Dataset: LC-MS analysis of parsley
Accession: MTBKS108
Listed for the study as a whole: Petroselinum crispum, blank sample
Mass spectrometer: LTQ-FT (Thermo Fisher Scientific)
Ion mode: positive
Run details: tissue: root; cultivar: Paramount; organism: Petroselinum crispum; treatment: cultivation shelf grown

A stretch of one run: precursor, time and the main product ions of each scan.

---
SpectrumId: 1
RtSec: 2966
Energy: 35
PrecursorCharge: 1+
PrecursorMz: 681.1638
mz: [301.1328, 549.1385, 286.0614, 595.2591, 463.1756, 433.3539, 505.0916, 258.1949, 648.4194, 663.3354, 637.3840, 531.2405, 662.3362]
int: [1000, 533, 95, 65, 55, 36, 32, 25, 16, 15, 11, 11, 10]

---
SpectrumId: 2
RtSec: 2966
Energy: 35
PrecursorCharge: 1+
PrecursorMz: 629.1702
mz: [611.3873, 610.4792, 291.1871, 380.3950, 561.4354, 508.3145, 564.1808, 472.4874, 507.4280, 563.3971, 579.2482, 595.6489, 572.0057, 554.6862]
int: [1000, 919, 730, 666, 361, 341, 328, 301, 299, 297, 296, 282, 272, 245]

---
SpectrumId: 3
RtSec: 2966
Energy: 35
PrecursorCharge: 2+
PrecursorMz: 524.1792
mz: [460.0319, 451.0085, 515.5628, 487.0570, 451.7737, 460.8281, 308.0928, 441.9709, 740.2903, 487.8001, 516.2960, 408.9615, 408.2010, 741.2719]
int: [1000, 756, 263, 206, 203, 153, 101, 83, 82, 53, 50, 49, 47, 46]

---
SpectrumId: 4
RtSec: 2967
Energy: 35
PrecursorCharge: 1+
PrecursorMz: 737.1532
mz: [271.0875, 519.1546, 651.2499, 489.2705, 433.0345, 719.1617, 475.2435, 693.2855, 501.2088]
int: [1000, 528, 99, 62, 29, 24, 23, 16, 15]

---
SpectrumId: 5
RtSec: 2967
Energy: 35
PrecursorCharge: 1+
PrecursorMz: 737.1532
mz: [271.0804, 519.1766, 272.0983, 520.1863, 651.2142, 489.1735, 652.2364, 433.0869, 719.1663, 475.1763, 313.1436, 693.1838, 501.2316, 490.1668]
int: [1000, 555, 157, 128, 108, 69, 33, 33, 30, 22, 18, 16, 16, 14]

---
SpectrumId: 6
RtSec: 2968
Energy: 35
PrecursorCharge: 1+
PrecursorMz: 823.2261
mz: [519.1378, 271.0964, 433.2015, 575.3456, 475.1689, 804.7224, 501.0982, 805.4562, 557.4033, 737.1076, 313.1261]
int: [1000, 651, 92, 78, 27, 21, 18, 16, 15, 14, 14]

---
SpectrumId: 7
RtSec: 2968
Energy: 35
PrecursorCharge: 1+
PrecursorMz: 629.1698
mz: [611.4067, 380.3633, 610.4473, 291.2286, 569.3560, 378.1782, 381.3363, 563.0746, 481.3965, 565.0463, 612.4700, 399.0588, 554.7318, 539.5491]
int: [1000, 628, 592, 279, 263, 234, 219, 206, 189, 187, 183, 159, 157, 154]

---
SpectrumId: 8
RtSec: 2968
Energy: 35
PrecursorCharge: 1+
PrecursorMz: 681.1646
mz: [301.2137, 549.2078, 286.1394, 595.2072, 463.1887, 258.0869, 505.2494, 433.1618, 662.4587, 531.2527, 663.4116, 648.4993, 594.5969]
int: [1000, 561, 88, 70, 49, 30, 23, 22, 21, 20, 17, 15, 11]

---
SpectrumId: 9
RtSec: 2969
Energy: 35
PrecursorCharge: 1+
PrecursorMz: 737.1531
mz: [271.0937, 519.1277, 651.2323, 489.2529, 719.2426, 433.1846, 475.3229, 501.1397, 693.1987, 313.1427]
int: [1000, 491, 95, 54, 23, 23, 21, 19, 17, 16]

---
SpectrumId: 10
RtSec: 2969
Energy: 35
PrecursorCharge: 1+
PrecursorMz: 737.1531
mz: [271.1066, 519.1970, 651.2034, 272.1667, 520.1426, 489.1863, 433.1349, 719.1802, 475.1777, 693.2141, 501.2245, 652.1715, 313.1300]
int: [1000, 569, 101, 77, 68, 66, 31, 24, 20, 16, 14, 14, 13]

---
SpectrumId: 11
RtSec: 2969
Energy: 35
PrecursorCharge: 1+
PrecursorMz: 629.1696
mz: [611.4523, 291.2563, 610.4771, 564.3862, 583.1866, 452.8604, 363.1899, 500.2869, 563.7390, 593.2308, 584.1701, 594.4662, 569.2236, 565.3803]
int: [1000, 444, 422, 325, 302, 276, 263, 255, 250, 245, 226, 224, 202, 186]

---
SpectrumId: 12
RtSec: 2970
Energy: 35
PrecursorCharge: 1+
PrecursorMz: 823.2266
mz: [519.1354, 271.1180, 433.1146, 575.2614, 520.1251, 475.2043, 805.2295, 272.0677, 501.2448, 557.3290, 313.2160]
int: [1000, 597, 74, 63, 57, 29, 20, 16, 15, 13, 12]

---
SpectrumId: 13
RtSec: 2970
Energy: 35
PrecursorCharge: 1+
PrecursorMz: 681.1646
mz: [301.2032, 549.1805, 286.1233, 595.0887, 463.2015, 505.1304, 258.1455, 433.2931, 648.3636, 531.2805, 343.1705]
int: [1000, 501, 107, 64, 59, 50, 29, 24, 24, 15, 14]

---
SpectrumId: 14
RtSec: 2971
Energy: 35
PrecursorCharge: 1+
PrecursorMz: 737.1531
mz: [271.0976, 519.1762, 651.1927, 489.1913, 433.2610, 475.2222, 719.1423, 605.2470, 693.2127, 501.0502, 313.2636]
int: [1000, 513, 95, 51, 34, 23, 21, 20, 14, 11, 10]

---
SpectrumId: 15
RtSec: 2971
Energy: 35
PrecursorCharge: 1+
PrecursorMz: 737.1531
mz: [271.1216, 519.1531, 272.1064, 520.2814, 651.2014, 489.2595, 433.2184, 475.2001, 652.2521, 605.2361, 719.1634, 313.1430, 693.2425, 501.1624]
int: [1000, 533, 111, 100, 94, 67, 35, 28, 25, 24, 21, 13, 13, 12]

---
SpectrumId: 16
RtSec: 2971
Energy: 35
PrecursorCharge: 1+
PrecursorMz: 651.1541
mz: [271.0766, 519.1394, 433.1114, 475.2927, 565.2251, 403.2512, 313.1957]
int: [1000, 638, 60, 48, 43, 18, 12]

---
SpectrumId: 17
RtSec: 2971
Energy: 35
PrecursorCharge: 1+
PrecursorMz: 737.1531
mz: [271.0876, 272.0851, 520.2116, 521.1842, 273.1047, 519.1890, 652.3388, 653.2949, 490.1760, 491.1799, 720.1634, 489.1922, 434.2382, 606.2354]
int: [1000, 761, 515, 346, 260, 227, 116, 66, 62, 46, 40, 39, 38, 36]

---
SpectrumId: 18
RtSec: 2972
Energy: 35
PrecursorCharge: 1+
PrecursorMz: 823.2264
mz: [519.1599, 271.0764, 433.1342, 575.2527, 520.2056, 272.1241, 475.2217, 737.2903, 557.2753, 805.3125, 501.3206]
int: [1000, 569, 67, 65, 49, 19, 19, 18, 16, 14, 14]

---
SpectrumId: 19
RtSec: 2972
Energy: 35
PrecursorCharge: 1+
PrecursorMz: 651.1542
mz: [271.0959, 519.1945, 433.2211, 565.1209, 475.1718, 403.2237, 313.1798, 501.1977]
int: [1000, 597, 56, 37, 31, 22, 13, 12]

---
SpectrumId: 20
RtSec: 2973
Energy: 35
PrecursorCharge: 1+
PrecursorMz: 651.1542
mz: [271.0715, 519.1894, 272.0853, 520.2584, 565.1492, 433.1461, 403.1663, 475.1607, 633.1996]
int: [1000, 625, 128, 127, 51, 45, 33, 31, 10]

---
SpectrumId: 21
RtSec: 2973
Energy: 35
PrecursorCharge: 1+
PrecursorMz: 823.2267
mz: [519.1995, 271.0972, 433.1169, 575.2166, 520.2124, 475.1336, 272.1915, 557.2369, 805.2896, 501.2310, 737.4084, 313.2025]
int: [1000, 581, 83, 76, 74, 26, 25, 17, 15, 13, 12, 11]

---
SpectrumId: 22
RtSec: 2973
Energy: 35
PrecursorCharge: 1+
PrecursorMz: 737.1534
mz: [271.1378, 272.0918, 520.1861, 521.2247, 519.1970, 273.1859, 652.0892, 490.1893, 606.2249, 653.2132, 607.2852, 434.1840, 605.3527, 433.2074]
int: [1000, 646, 470, 264, 226, 153, 149, 70, 69, 67, 58, 42, 30, 27]

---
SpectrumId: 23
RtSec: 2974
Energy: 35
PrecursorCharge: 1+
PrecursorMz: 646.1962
mz: [424.7735, 205.0998, 627.3570, 628.5349, 406.9453, 248.9435, 398.4058, 231.0309, 389.0447, 302.9301, 371.1210, 601.4529, 320.7339, 453.2098]
int: [1000, 457, 436, 407, 386, 153, 141, 120, 94, 89, 59, 52, 47, 37]

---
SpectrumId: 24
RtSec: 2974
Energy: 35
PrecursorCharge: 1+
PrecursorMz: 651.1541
mz: [271.1053, 519.1844, 565.1835, 433.1877, 475.1558, 403.1718, 501.1531]
int: [1000, 604, 54, 52, 41, 20, 16]

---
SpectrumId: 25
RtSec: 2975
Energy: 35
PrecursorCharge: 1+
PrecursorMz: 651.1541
mz: [271.1204, 519.1501, 520.1724, 272.1520, 565.1854, 433.1097, 475.2036, 403.1752, 566.2699, 313.2076]
int: [1000, 638, 128, 109, 57, 46, 41, 33, 13, 10]

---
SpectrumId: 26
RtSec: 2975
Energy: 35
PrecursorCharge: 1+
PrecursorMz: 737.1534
mz: [271.0871, 272.0786, 520.1941, 519.3159, 606.2374, 652.1646, 273.1736, 521.2756, 490.2110, 605.3209, 720.1273, 434.2261, 607.1966, 476.1951]
int: [1000, 825, 602, 265, 186, 151, 79, 74, 64, 56, 48, 39, 37, 36]

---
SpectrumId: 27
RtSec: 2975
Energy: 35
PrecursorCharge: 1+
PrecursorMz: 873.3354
mz: [566.2505, 744.3141, 726.4117, 855.4446, 597.3011, 743.4576, 293.3264, 854.4361, 615.1392, 811.5599, 725.4274, 548.3183, 437.2591, 419.0425]
int: [1000, 281, 264, 249, 192, 119, 98, 82, 80, 57, 55, 44, 38, 36]

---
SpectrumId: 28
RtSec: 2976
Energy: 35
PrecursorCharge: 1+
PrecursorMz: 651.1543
mz: [271.0945, 519.1618, 520.2626, 272.1790, 565.1312, 433.1276, 475.1598, 403.1858, 501.1609, 476.2173, 313.2313]
int: [1000, 647, 136, 132, 56, 45, 34, 24, 13, 10, 10]

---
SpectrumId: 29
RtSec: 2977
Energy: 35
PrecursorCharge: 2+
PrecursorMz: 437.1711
mz: [428.3303, 363.7373, 566.2928, 372.6451, 308.1388, 179.0966, 582.2981, 567.3672, 400.0196, 600.2162, 145.0133, 373.3390, 274.2080, 290.3914]
int: [1000, 380, 257, 223, 189, 75, 74, 50, 47, 46, 44, 44, 42, 35]

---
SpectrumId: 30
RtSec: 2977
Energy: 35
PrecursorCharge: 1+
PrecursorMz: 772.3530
mz: [754.3661, 679.1789, 580.0552, 484.8256, 607.3046, 469.1543, 742.2533, 694.2465, 615.3414, 518.1805, 394.0096, 755.5861, 591.5816, 582.5187]
int: [1000, 443, 343, 330, 321, 319, 319, 256, 248, 245, 202, 198, 194, 180]

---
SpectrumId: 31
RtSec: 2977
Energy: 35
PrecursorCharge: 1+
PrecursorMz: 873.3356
mz: [566.4673, 744.3638, 726.4531, 855.5385, 597.4203, 565.7866, 854.5793, 743.3221, 811.4034, 725.4108, 293.2920, 615.4308, 548.2533, 419.2923]
int: [1000, 442, 307, 259, 206, 198, 159, 133, 124, 111, 106, 103, 57, 47]

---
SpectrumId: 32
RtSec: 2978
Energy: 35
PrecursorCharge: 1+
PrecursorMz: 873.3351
mz: [566.3285, 744.4354, 726.3244, 597.3425, 855.3854, 743.4952, 854.4515, 565.6483, 293.2113, 615.4675, 725.3431, 564.4269, 811.4694, 419.3416]
int: [1000, 295, 277, 154, 141, 131, 113, 97, 68, 65, 58, 56, 55, 45]

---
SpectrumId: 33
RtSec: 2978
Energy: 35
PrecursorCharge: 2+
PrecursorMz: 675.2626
mz: [481.4373, 656.3449, 599.2694, 464.2401, 657.3718, 482.3242, 271.2261, 568.7446, 349.2468, 589.3723, 363.4974, 601.5679, 1186.0266, 341.2172]
int: [1000, 974, 824, 793, 786, 712, 538, 500, 441, 387, 368, 350, 334, 323]

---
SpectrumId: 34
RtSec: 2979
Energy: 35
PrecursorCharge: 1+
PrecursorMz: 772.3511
mz: [754.5159, 643.4072, 698.4384, 758.6791, 736.5486, 691.3356, 625.5920, 561.5585, 725.2447, 741.3840, 609.3106, 712.0452, 742.6058, 518.3188]
int: [1000, 796, 409, 390, 312, 308, 216, 194, 194, 189, 167, 156, 156, 147]

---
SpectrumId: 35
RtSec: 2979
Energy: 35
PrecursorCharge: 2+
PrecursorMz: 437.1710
mz: [428.3362, 363.7139, 372.6489, 566.2508, 308.1049, 179.0009, 582.2812, 567.3694, 399.4881, 145.0671, 364.3401, 373.3012, 283.7759, 548.2772]
int: [1000, 343, 277, 237, 187, 90, 89, 66, 63, 59, 56, 45, 38, 36]

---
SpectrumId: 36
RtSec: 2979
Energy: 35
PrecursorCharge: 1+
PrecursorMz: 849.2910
mz: [831.5426, 772.3987, 825.5054, 787.3082, 534.9373, 667.1140, 672.9683, 830.7306, 418.6503, 714.5569, 771.1631, 311.2013, 719.6088, 341.3870]
int: [1000, 582, 571, 561, 535, 524, 522, 514, 512, 455, 384, 370, 335, 326]

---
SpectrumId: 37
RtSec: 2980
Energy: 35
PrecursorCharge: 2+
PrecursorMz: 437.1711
mz: [428.2295, 363.6839, 566.3405, 372.7109, 308.1771, 427.4052, 371.8893, 582.2189, 179.0367, 398.8303, 399.7361, 362.8332, 274.1076, 145.1002]
int: [1000, 637, 430, 360, 353, 300, 210, 170, 113, 112, 107, 103, 83, 80]

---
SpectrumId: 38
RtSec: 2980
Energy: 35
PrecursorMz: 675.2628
mz: [375.3083, 270.9898, 608.2332, 657.1895, 631.0839, 472.9169, 369.3253, 384.3252, 538.4435, 656.3597, 597.3607, 367.1697, 498.5696, 527.2706]
int: [1000, 441, 404, 383, 369, 347, 326, 314, 283, 259, 207, 197, 188, 188]

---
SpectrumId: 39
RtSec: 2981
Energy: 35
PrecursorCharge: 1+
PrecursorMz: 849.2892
mz: [772.2106, 830.6049, 787.2224, 831.4023, 532.4226, 720.1310, 805.2285, 736.9057, 718.2558, 668.6613, 687.4861, 303.2675, 489.4005, 774.3514]
int: [1000, 657, 650, 597, 569, 420, 393, 367, 362, 349, 335, 323, 296, 272]

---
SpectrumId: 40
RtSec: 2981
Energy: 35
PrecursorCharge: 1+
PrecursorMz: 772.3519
mz: [754.1955, 726.2488, 643.3636, 749.9398, 744.2888, 736.5174, 710.2802, 728.4898, 455.4293, 724.3333, 611.5065, 718.8257, 577.5394, 626.5817]
int: [1000, 717, 581, 300, 291, 266, 254, 228, 218, 202, 182, 173, 161, 157]

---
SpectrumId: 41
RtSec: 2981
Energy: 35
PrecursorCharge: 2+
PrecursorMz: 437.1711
mz: [428.3350, 363.7853, 372.6667, 566.3298, 308.1152, 582.2266, 567.3867, 178.9601, 419.4803, 399.5290, 145.0467, 373.3221, 274.2058, 405.8881]
int: [1000, 397, 280, 231, 185, 118, 69, 66, 63, 62, 57, 49, 46, 45]

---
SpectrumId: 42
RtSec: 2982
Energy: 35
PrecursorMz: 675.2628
mz: [657.2076, 271.2120, 582.3144, 631.8235, 610.4518, 615.2249, 499.1361, 639.3108, 647.5587, 467.1646, 655.2818, 250.8474, 326.3989, 661.3946]
int: [1000, 734, 664, 515, 493, 484, 345, 328, 309, 298, 280, 280, 260, 255]

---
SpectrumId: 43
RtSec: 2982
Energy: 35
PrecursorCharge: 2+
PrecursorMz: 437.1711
mz: [428.0752, 363.7403, 372.6963, 566.3773, 308.0998, 371.7331, 582.1584, 362.8476, 398.9986, 179.0211, 419.3064, 390.6980, 145.0873, 405.7911]
int: [1000, 422, 278, 261, 245, 147, 143, 112, 109, 87, 73, 72, 71, 68]

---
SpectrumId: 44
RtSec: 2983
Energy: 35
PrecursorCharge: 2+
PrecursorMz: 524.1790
mz: [459.7602, 450.8051, 486.7647, 515.2826, 740.4077, 308.1109, 441.7462, 408.2677, 422.1931, 593.3282, 179.0855, 395.2598, 771.3175, 399.3303]
int: [1000, 870, 250, 180, 152, 132, 88, 81, 55, 48, 46, 45, 37, 37]

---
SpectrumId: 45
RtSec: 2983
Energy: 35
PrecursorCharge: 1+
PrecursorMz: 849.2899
mz: [831.4420, 830.5340, 773.1268, 775.6011, 772.2359, 813.1562, 833.5417, 330.2464, 784.1159, 667.1842, 702.4268, 583.0526, 825.6335, 618.1797]
int: [1000, 865, 665, 626, 616, 397, 331, 318, 313, 307, 298, 255, 249, 248]

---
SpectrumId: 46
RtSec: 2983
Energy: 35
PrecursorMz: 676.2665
mz: [658.4484, 500.1898, 657.4492, 648.5756, 481.3351, 583.4256, 489.1136, 514.7391, 666.4940, 631.9581, 645.5650, 389.9958, 638.3998, 632.6105]
int: [1000, 481, 460, 448, 419, 355, 318, 290, 269, 267, 251, 216, 206, 200]

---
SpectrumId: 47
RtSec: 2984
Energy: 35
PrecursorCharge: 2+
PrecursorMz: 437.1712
mz: [428.2787, 363.7401, 372.7472, 566.3649, 308.1682, 427.3866, 582.2861, 371.8150, 398.9105, 362.8162, 179.0027, 399.7596, 145.0778, 564.3741]
int: [1000, 625, 342, 324, 323, 227, 178, 164, 161, 160, 132, 122, 118, 91]

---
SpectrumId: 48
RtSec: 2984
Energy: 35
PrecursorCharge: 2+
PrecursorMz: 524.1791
mz: [450.7756, 459.6998, 486.7952, 515.2819, 740.2509, 308.1405, 460.3356, 441.9719, 408.2056, 395.1117, 422.2379, 386.3169, 593.1914, 179.0197]
int: [1000, 945, 271, 209, 171, 161, 109, 99, 70, 68, 62, 58, 56, 49]

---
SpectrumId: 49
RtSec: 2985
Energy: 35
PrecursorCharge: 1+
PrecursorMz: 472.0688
mz: [454.0478, 407.1690, 335.0322, 407.9050, 435.1226]
int: [1000, 40, 36, 14, 13]

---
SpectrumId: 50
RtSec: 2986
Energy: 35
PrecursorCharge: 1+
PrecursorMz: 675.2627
mz: [658.5832, 611.5292, 585.8414, 657.5979, 529.3444, 435.4351, 648.1787, 367.9442, 636.1961, 532.5274, 512.4412, 485.3369, 304.0870, 574.5171]
int: [1000, 386, 320, 313, 309, 259, 247, 228, 223, 217, 217, 208, 207, 193]

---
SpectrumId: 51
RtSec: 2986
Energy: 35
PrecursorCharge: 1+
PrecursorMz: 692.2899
mz: [514.4928, 648.3873, 674.5180, 562.2672, 646.5526, 675.5054, 606.2335, 328.3687, 665.3168, 673.6867, 657.2897, 535.3033, 664.4756, 540.4515]
int: [1000, 789, 770, 596, 576, 561, 489, 470, 387, 386, 334, 328, 322, 286]

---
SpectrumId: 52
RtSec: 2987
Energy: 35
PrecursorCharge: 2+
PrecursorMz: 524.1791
mz: [459.7052, 450.8085, 515.2420, 740.2939, 308.0891, 486.7354, 408.2991, 441.9871, 422.2187, 722.3453, 593.3181, 771.3080, 748.2890, 179.0444]
int: [1000, 917, 229, 219, 216, 205, 100, 96, 65, 63, 51, 42, 42, 38]

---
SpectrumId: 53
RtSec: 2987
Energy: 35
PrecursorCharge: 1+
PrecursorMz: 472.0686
mz: [454.1284, 453.4984, 463.0651, 407.1113, 335.1224, 403.4226, 436.2124, 427.1689, 369.4412]
int: [1000, 124, 26, 24, 22, 13, 13, 12, 11]

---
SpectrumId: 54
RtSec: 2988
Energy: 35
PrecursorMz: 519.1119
mz: [271.0819, 433.1181, 475.1764, 501.2513]
int: [1000, 223, 39, 23]

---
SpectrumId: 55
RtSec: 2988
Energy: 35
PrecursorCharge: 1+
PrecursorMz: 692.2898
mz: [673.4662, 674.4713, 608.5881, 584.3163, 515.5370, 544.4488, 554.2218, 677.0770, 648.5827, 444.3230, 426.0978, 484.3760, 530.3156, 616.2415]
int: [1000, 834, 571, 497, 482, 442, 402, 323, 313, 272, 271, 268, 235, 230]

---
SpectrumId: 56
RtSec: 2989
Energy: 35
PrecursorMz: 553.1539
mz: [487.8730, 305.1279, 488.6937, 478.9717, 517.1449, 479.8236, 535.3358, 514.9284, 515.8654, 543.4480, 423.2720, 534.4133, 450.1942, 473.2543]
int: [1000, 852, 734, 610, 598, 316, 221, 206, 178, 172, 165, 159, 147, 115]

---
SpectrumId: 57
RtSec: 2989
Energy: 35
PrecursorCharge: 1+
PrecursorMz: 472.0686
mz: [454.0830, 462.9816, 335.2574, 407.3401]
int: [1000, 36, 24, 21]

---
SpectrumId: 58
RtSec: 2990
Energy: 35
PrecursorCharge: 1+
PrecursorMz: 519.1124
mz: [271.0870, 433.1232, 475.2664, 501.1630]
int: [1000, 222, 36, 28]

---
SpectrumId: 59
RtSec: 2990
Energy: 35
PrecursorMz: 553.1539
mz: [487.9357, 488.7189, 305.2000, 478.9634, 479.8105, 517.1695, 535.2682, 515.8309, 450.3983, 534.3703, 514.8907, 437.1553, 543.2432, 423.4275]
int: [1000, 612, 602, 531, 443, 405, 215, 171, 170, 165, 149, 107, 100, 89]

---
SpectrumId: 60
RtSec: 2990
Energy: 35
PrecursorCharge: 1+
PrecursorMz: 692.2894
mz: [674.0482, 386.4097, 642.3819, 299.2407, 387.4703, 385.2314, 298.0896, 528.4708, 468.5543, 530.4101, 573.2690, 516.4153, 445.9066, 618.6558]
int: [1000, 613, 565, 516, 455, 454, 438, 418, 412, 379, 375, 348, 346, 298]

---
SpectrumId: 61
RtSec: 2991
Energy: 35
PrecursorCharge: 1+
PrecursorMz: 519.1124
mz: [271.0779, 272.0999, 433.1280, 434.1310, 475.1736, 501.1426, 502.1505, 476.2457]
int: [1000, 282, 234, 95, 40, 24, 15, 14]

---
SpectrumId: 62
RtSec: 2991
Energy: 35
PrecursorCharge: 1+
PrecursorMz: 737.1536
mz: [605.1677, 271.0638, 519.1187, 651.2672, 561.1525, 403.1989, 313.1626, 587.1334, 489.2209, 433.1149, 316.8473, 367.1865]
int: [1000, 951, 213, 57, 45, 25, 18, 13, 11, 11, 11, 10]

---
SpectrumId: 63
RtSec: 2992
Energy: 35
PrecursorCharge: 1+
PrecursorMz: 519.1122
mz: [271.0908, 433.1861, 475.2271, 501.1234]
int: [1000, 241, 36, 28]

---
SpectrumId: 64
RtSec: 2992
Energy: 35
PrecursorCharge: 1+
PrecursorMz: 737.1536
mz: [605.1686, 271.0949, 519.2090, 606.2599, 272.1885, 651.1791, 561.1912, 520.1264, 403.2330, 719.1964, 489.3430, 693.0992, 652.0755, 313.1977]
int: [1000, 901, 200, 170, 91, 61, 43, 35, 29, 16, 14, 13, 12, 11]

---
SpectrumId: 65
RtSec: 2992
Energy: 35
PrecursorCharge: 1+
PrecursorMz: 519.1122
mz: [271.1226, 272.0884, 433.1194, 434.1238, 475.1862, 501.1998, 476.2021, 502.2455]
int: [1000, 340, 215, 125, 37, 29, 27, 18]

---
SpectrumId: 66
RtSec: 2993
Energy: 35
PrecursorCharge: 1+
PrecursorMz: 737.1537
mz: [605.1893, 271.0919, 519.2346, 651.1888, 561.2801, 587.2394, 403.1486, 693.1484, 719.1647, 489.2894, 379.3072]
int: [1000, 858, 179, 47, 46, 24, 18, 16, 14, 13, 10]

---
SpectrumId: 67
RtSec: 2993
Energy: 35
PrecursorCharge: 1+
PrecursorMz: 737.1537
mz: [605.2219, 271.1095, 519.1918, 606.1910, 272.1617, 651.1644, 561.1674, 520.2365, 403.1653, 587.2841, 489.2225, 719.2777, 652.2162]
int: [1000, 842, 179, 164, 80, 61, 40, 28, 26, 14, 12, 12, 12]

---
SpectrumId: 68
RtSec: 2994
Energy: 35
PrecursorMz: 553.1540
mz: [487.9282, 479.0222, 479.8024, 488.7984, 515.1141, 515.9070, 535.3782, 517.1210, 534.4464, 305.2553, 450.2207, 423.8694, 423.1502, 451.3820]
int: [1000, 665, 485, 398, 187, 160, 149, 131, 130, 119, 99, 95, 93, 74]

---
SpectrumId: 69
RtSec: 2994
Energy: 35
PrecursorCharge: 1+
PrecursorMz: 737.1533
mz: [605.1585, 271.0571, 519.2596, 651.2441, 561.2501, 403.1865, 587.2098, 719.1873, 693.1275, 313.1054]
int: [1000, 778, 173, 54, 37, 27, 21, 20, 13, 12]

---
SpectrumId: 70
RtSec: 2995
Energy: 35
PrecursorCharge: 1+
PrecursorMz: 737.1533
mz: [605.1966, 271.1145, 519.1606, 606.2635, 272.2006, 651.1486, 561.1929, 403.2916, 520.2502, 489.2925, 719.1323, 587.1940, 313.1600]
int: [1000, 728, 169, 139, 66, 60, 42, 28, 22, 14, 14, 12, 10]

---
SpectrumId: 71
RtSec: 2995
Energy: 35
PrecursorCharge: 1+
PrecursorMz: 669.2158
mz: [651.4610, 625.2756, 650.4676, 602.6627, 595.2318, 652.3204, 410.8962, 607.2358, 606.5142, 610.3274, 590.2024, 633.4421, 318.6603, 631.2473]
int: [1000, 732, 638, 554, 519, 426, 407, 395, 318, 315, 302, 263, 262, 257]

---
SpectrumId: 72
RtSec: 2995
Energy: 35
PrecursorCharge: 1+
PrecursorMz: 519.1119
mz: [272.1025, 271.1555, 434.1766, 273.1090, 435.2083, 476.1807, 433.1367, 502.2199, 477.1992, 503.1760]
int: [1000, 788, 368, 221, 80, 64, 60, 37, 18, 17]

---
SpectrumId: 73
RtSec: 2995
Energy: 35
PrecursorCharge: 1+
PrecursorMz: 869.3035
mz: [740.3580, 562.3477, 851.3832, 691.4373, 384.3309, 722.3833, 794.2864, 596.3696, 850.7350, 825.3580, 647.2249, 696.3575, 272.2780, 518.4260]
int: [1000, 915, 128, 121, 114, 90, 89, 53, 29, 23, 19, 18, 17, 10]

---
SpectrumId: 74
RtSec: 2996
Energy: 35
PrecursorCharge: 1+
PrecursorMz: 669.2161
mz: [651.4156, 606.9946, 650.4437, 321.1049, 623.4511, 625.2006, 357.2933, 647.3134, 499.3433, 436.4226, 580.2279, 659.9526, 640.2250, 633.1754]
int: [1000, 730, 566, 415, 384, 291, 275, 263, 261, 254, 240, 210, 197, 194]

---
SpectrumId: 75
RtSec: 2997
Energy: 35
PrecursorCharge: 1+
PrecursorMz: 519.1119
mz: [272.0993, 271.1654, 273.0648, 434.1588, 435.1846, 433.2654, 476.1716, 477.2733, 502.3006, 503.2008, 475.3104]
int: [1000, 919, 372, 322, 206, 88, 62, 36, 34, 33, 15]

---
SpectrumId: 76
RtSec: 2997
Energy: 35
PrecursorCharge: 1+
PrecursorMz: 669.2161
mz: [652.3327, 522.6180, 651.3409, 658.7285, 357.1854, 626.1763, 523.4277, 362.2271, 295.1174, 541.3242, 595.0826, 604.5948, 595.7562, 545.3530]
int: [1000, 629, 515, 474, 461, 436, 429, 392, 337, 331, 324, 263, 208, 205]

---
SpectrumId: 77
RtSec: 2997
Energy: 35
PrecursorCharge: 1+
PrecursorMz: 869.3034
mz: [562.3565, 740.3401, 851.3676, 384.2375, 691.4477, 722.3830, 794.3132, 596.4385, 696.4176, 272.1702, 825.1954, 850.7650, 544.3804, 807.4426]
int: [1000, 967, 151, 115, 95, 93, 90, 40, 28, 28, 20, 17, 15, 15]

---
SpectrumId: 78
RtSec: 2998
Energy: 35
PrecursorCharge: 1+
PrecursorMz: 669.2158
mz: [650.5634, 606.5501, 651.4578, 339.2720, 357.2478, 604.4235, 598.3478, 578.9173, 483.3080, 605.1490, 624.2613, 625.4140, 507.6642, 658.2477]
int: [1000, 856, 793, 647, 625, 554, 534, 409, 393, 355, 255, 254, 248, 239]

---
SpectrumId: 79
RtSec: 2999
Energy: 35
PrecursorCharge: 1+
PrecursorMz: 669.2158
mz: [652.3449, 651.1668, 604.9854, 625.4670, 523.3133, 540.4178, 572.0925, 626.4388, 356.9700, 424.7121, 541.4985, 608.6840, 504.3100, 596.8867]
int: [1000, 621, 394, 359, 327, 310, 307, 287, 207, 193, 189, 188, 186, 182]

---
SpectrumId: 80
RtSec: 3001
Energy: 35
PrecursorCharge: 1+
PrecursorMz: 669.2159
mz: [652.3610, 626.3107, 522.6728, 541.4034, 650.7204, 651.3795, 472.5117, 633.4145, 540.1685, 497.2969, 642.4627, 528.3629, 572.0320, 328.2277]
int: [1000, 575, 542, 510, 427, 401, 302, 295, 288, 287, 287, 258, 239, 235]

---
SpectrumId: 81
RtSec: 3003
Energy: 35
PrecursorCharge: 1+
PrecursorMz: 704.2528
mz: [686.4950, 575.2299, 566.0711, 644.4984, 694.6829, 645.2646, 558.6055, 542.6379, 572.4572, 441.1658, 528.0634, 641.5805, 682.3015, 629.1655]
int: [1000, 564, 441, 301, 280, 257, 235, 230, 213, 207, 203, 177, 164, 161]

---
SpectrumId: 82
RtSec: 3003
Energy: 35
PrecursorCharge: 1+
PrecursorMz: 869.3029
mz: [740.3073, 562.3022, 851.4076, 384.4625, 794.2206, 691.3430, 722.3821, 850.8046, 596.3509, 825.4683, 272.2746, 723.2623, 696.4482, 852.3414]
int: [1000, 831, 121, 113, 96, 92, 82, 33, 29, 16, 15, 15, 14, 13]

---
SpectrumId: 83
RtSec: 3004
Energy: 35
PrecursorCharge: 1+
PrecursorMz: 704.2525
mz: [685.2878, 622.5323, 600.3686, 558.9493, 686.4936, 588.1030, 663.2530, 613.2132, 586.4684, 639.2361, 575.2277, 581.2253, 464.1219, 573.1788]
int: [1000, 668, 396, 328, 293, 289, 280, 263, 235, 231, 210, 195, 190, 181]

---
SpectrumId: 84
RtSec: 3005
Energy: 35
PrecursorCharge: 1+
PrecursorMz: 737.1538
mz: [606.2192, 607.1645, 271.0779, 272.1191, 605.2516, 273.1003, 695.3666, 520.1391, 521.2596, 652.2091, 519.0647, 562.0927, 653.1891, 563.2094]
int: [1000, 690, 603, 388, 263, 105, 89, 86, 81, 60, 48, 46, 36, 34]

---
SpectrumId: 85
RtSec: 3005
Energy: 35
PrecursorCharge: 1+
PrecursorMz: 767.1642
mz: [301.0926, 549.1468, 681.1173, 258.1968, 463.2068, 519.3259, 505.2080, 229.0505, 749.2599, 723.1067, 286.0854, 257.0105, 635.2084, 531.1351]
int: [1000, 664, 154, 87, 70, 62, 47, 40, 38, 34, 30, 29, 21, 21]

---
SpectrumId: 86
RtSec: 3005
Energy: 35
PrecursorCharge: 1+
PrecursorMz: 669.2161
mz: [653.4324, 309.2767, 652.3480, 627.3422, 597.1886, 625.7032, 297.2724, 447.5092, 461.5093, 660.3434, 513.0052, 599.8708, 590.4360, 443.2462]
int: [1000, 927, 681, 677, 618, 577, 497, 430, 427, 414, 389, 382, 344, 327]

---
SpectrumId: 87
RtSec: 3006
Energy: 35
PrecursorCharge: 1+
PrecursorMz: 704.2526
mz: [686.5645, 549.3673, 538.3128, 559.1284, 447.2072, 685.5968, 615.5119, 575.2902, 660.8838, 660.2508, 455.3935, 650.2525, 668.4260, 622.5823]
int: [1000, 457, 392, 392, 346, 324, 301, 285, 262, 257, 254, 251, 221, 220]

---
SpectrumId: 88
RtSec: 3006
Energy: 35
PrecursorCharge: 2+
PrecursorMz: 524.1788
mz: [450.7673, 459.7502, 486.8076, 308.1042, 740.3396, 515.2874, 386.2484, 413.3036, 441.6505, 408.2655, 593.3738, 179.0380, 395.1918, 748.2762]
int: [1000, 945, 248, 187, 172, 130, 115, 81, 80, 69, 50, 50, 47, 45]

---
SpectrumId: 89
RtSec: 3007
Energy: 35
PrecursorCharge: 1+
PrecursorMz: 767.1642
mz: [301.1229, 549.2060, 681.2154, 258.1656, 463.1850, 519.2375, 505.1594, 723.2690, 749.3412, 229.0275, 286.1013, 257.2785, 531.1740, 635.3479]
int: [1000, 612, 184, 83, 70, 64, 51, 44, 34, 30, 29, 24, 22, 22]

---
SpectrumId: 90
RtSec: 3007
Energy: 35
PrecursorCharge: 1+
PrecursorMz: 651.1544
mz: [271.0734, 519.1404, 520.1385, 272.0788, 565.1852, 433.1401, 475.1862, 403.2958, 566.1555, 434.1458, 633.2316]
int: [1000, 660, 151, 119, 59, 51, 31, 28, 15, 13, 11]

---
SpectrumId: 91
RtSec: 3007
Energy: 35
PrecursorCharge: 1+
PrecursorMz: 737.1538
mz: [606.2241, 271.0938, 607.2742, 272.1161, 605.3272, 520.1498, 273.1932, 651.9805, 695.2222, 562.1860, 521.2761, 653.1445, 519.2490, 561.2811]
int: [1000, 517, 482, 440, 336, 117, 89, 66, 56, 51, 48, 37, 31, 30]
